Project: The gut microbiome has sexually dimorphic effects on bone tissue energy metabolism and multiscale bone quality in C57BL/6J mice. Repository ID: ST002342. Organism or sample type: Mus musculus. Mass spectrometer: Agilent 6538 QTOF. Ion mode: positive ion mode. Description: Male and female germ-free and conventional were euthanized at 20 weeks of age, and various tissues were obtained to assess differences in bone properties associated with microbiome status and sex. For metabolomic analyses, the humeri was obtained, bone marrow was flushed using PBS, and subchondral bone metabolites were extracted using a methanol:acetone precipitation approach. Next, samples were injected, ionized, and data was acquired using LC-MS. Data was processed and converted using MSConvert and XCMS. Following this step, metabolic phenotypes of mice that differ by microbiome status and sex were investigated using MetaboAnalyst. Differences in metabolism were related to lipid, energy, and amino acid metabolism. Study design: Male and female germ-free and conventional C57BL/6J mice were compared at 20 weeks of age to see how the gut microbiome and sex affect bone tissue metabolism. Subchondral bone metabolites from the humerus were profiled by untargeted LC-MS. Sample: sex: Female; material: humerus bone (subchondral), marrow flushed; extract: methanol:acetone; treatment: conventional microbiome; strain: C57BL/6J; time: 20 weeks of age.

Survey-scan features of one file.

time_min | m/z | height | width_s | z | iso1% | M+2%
4.87 | 702.536 | 4.0e4 | 11 | - | - | -
4.87 | 789.433 | 3.5e4 | 8 | 1 | 42 | -
4.87 | 726.530 | 2.5e4 | 12 | 1 | 41 | -
4.87 | 805.411 | 1.8e4 | 10 | - | - | -
4.87 | 700.519 | 1.5e4 | 10 | 1 | 45 | -
4.87 | 784.476 | 1.0e4 | 10 | - | - | -
4.89 | 744.545 | 5.8e4 | 8 | 1 | 43 | -
4.91 | 746.558 | 3.4e4 | 8 | 1 | 41 | -
4.91 | 139.104 | 1.3e4 | 63 | - | - | -
4.91 | 730.566 | 1.3e4 | 14 | 1 | 37 | -
4.93 | 718.528 | 3.2e4 | 8 | 1 | 45 | -
4.93 | 716.515 | 2.1e4 | 8 | - | - | -
4.96 | 704.547 | 1.8e4 | 10 | 1 | 46 | -
4.98 | 460.262 | 1.3e4 | 31 | - | - | -
5.09 | 150.012 | 8.7e3 | 20 | - | - | -
5.12 | 428.227 | 4.7e4 | 8 | 2 | 44 | -
5.12 | 833.464 | 2.5e4 | 8 | 1 | 37 | -
5.12 | 436.209 | 1.3e4 | 10 | 2 | 46 | -
5.12 | 849.434 | 1.1e4 | 8 | 1 | 44 | 27
5.12 | 856.535 | 7.7e3 | 8 | 1 | 47 | -
5.16 | 160.031 | 1.2e4 | 12 | - | - | -
5.16 | 116.069 | 1.2e4 | 14 | - | - | -
5.21 | 194.112 | 9.6e3 | 14 | - | - | -
5.23 | 299.115 | 9.3e3 | 15 | - | - | -
5.25 | 836.530 | 1.2e4 | 20 | - | - | -
5.34 | 158.114 | 1.1e4 | 12 | - | - | -
5.34 | 812.533 | 7.4e3 | 23 | 1 | 58 | -
5.37 | 450.237 | 4.6e4 | 8 | 2 | 43 | -
5.37 | 877.485 | 1.5e4 | 8 | 1 | 49 | 16
5.37 | 458.228 | 1.3e4 | 8 | 2 | 49 | -
5.41 | 144.099 | 1.7e4 | 12 | - | - | -
5.53 | 118.082 | 1.9e5 | 15 | 1 | 8 | -
5.55 | 140.066 | 1.7e4 | 14 | - | - | -
5.55 | 466.326 | 1.1e4 | 12 | 1 | 37 | -
5.55 | 156.039 | 1.0e4 | 14 | - | - | -
5.59 | 472.247 | 4.6e4 | 8 | 2 | 52 | -
5.59 | 480.239 | 1.2e4 | 7 | - | - | -
5.59 | 921.514 | 9.3e3 | 8 | 1 | 49 | -
5.62 | 526.282 | 3.7e4 | 12 | 1 | 29 | -
5.62 | 438.289 | 1.9e4 | 12 | 1 | 29 | -
